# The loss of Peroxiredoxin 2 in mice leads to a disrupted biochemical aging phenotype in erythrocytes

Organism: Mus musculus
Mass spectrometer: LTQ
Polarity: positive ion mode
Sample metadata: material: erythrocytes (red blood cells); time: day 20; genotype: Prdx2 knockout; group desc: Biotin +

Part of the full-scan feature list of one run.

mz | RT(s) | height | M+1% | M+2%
287.0 | 69 | 9.8e3 | - | -
252.0 | 69 | 8.7e3 | - | -
290.2 | 69 | 2.1e4 | - | -
451.1 | 69 | 6.6e3 | - | -
140.2 | 69 | 6.1e3 | - | -
670.9 | 69 | 1.8e4 | 18 | -
924.3 | 69 | 1.3e4 | - | -
392.7 | 69 | 1.0e4 | - | -
380.2 | 69 | 8.1e3 | - | -
251.1 | 70 | 2.3e4 | - | -
668.0 | 70 | 1.4e4 | 28 | -
655.9 | 70 | 1.6e4 | 36 | -
292.2 | 70 | 1.2e4 | - | -
409.3 | 70 | 6.2e3 | - | -
444.8 | 71 | 8.6e3 | 39 | -
375.4 | 71 | 6.7e3 | - | -
291.2 | 71 | 6.5e3 | - | -
288.6 | 71 | 6.2e3 | - | -
411.3 | 71 | 8.6e3 | - | -
270.7 | 71 | 6.5e3 | - | -
331.2 | 71 | 5.7e3 | - | -
223.1 | 71 | 2.6e4 | - | -
330.1 | 71 | 1.1e4 | - | -
236.0 | 71 | 1.0e4 | - | -
209.9 | 72 | 3.1e4 | - | -
743.9 | 72 | 1.7e4 | - | -
223.9 | 72 | 1.7e4 | - | -
183.1 | 73 | 1.5e4 | - | -
412.0 | 73 | 9.8e3 | - | -
237.9 | 73 | 6.1e3 | - | -
209.2 | 73 | 1.7e4 | - | -
178.0 | 73 | 1.6e4 | - | -
193.1 | 73 | 1.1e4 | - | -
349.0 | 74 | 4.3e4 | 11 | -
471.2 | 74 | 8.0e3 | - | -
111.1 | 74 | 6.9e3 | - | -
167.0 | 74 | 3.4e4 | - | -
702.0 | 74 | 5.7e3 | 21 | -
508.2 | 74 | 1.9e4 | - | -
215.1 | 74 | 1.3e4 | - | -
685.9 | 74 | 1.0e4 | 36 | -
113.2 | 74 | 9.7e3 | - | -
694.1 | 74 | 6.1e3 | - | -
383.2 | 75 | 2.3e4 | 14 | -
354.2 | 75 | 8.8e3 | - | -
384.1 | 75 | 6.0e3 | - | -
352.2 | 76 | 1.5e4 | 20 | -
382.1 | 76 | 1.1e4 | - | -
247.1 | 76 | 1.1e4 | - | -
122.2 | 76 | 6.0e3 | - | -
344.1 | 76 | 4.3e4 | 23 | -
410.8 | 76 | 6.0e3 | - | -
121.2 | 77 | 2.4e4 | - | -
366.1 | 77 | 2.1e4 | 32 | 15
160.1 | 77 | 9.9e3 | - | -
205.1 | 77 | 2.6e4 | - | -
216.2 | 77 | 1.1e4 | - | -
329.9 | 77 | 1.1e4 | - | -
257.2 | 77 | 5.9e3 | - | -
276.1 | 77 | 1.2e4 | - | -
206.1 | 77 | 1.1e4 | - | -
470.1 | 78 | 4.0e4 | 26 | 10
145.1 | 78 | 3.2e4 | - | -
235.0 | 78 | 1.7e4 | - | -
208.1 | 78 | 1.1e4 | - | -
237.1 | 78 | 7.3e3 | - | -
242.1 | 78 | 7.1e3 | - | -
360.2 | 78 | 3.2e4 | 19 | 7
213.1 | 78 | 1.3e4 | - | -
237.9 | 78 | 1.0e4 | - | -
146.1 | 78 | 1.0e4 | - | -
556.1 | 78 | 8.8e3 | - | -
329.2 | 78 | 7.6e3 | - | -
147.1 | 79 | 4.1e4 | - | -
336.0 | 79 | 1.3e4 | - | -
144.2 | 79 | 1.2e4 | - | -
410.2 | 79 | 8.8e3 | - | -
274.1 | 79 | 2.5e4 | 28 | -
424.2 | 79 | 1.7e4 | 27 | -
314.1 | 79 | 7.8e3 | - | -
230.2 | 79 | 7.4e3 | - | -
329.7 | 80 | 1.3e4 | - | -
411.2 | 80 | 9.7e3 | - | -
260.0 | 80 | 8.7e3 | - | -
385.2 | 80 | 7.5e3 | - | -
198.0 | 80 | 4.9e4 | - | -
413.2 | 80 | 6.0e3 | - | -
292.0 | 80 | 3.6e4 | 14 | -
397.1 | 80 | 2.7e4 | - | -
400.1 | 80 | 2.3e4 | - | -
245.9 | 80 | 1.9e4 | - | -
580.3 | 80 | 1.6e4 | 29 | -
401.1 | 80 | 1.2e4 | - | -
731.7 | 80 | 7.8e3 | - | -
357.1 | 80 | 7.7e3 | - | -
463.1 | 80 | 6.3e3 | - | -
370.3 | 81 | 4.6e4 | - | -
366.0 | 81 | 2.5e4 | - | -
355.1 | 81 | 2.4e4 | - | -
392.2 | 81 | 1.5e4 | - | -
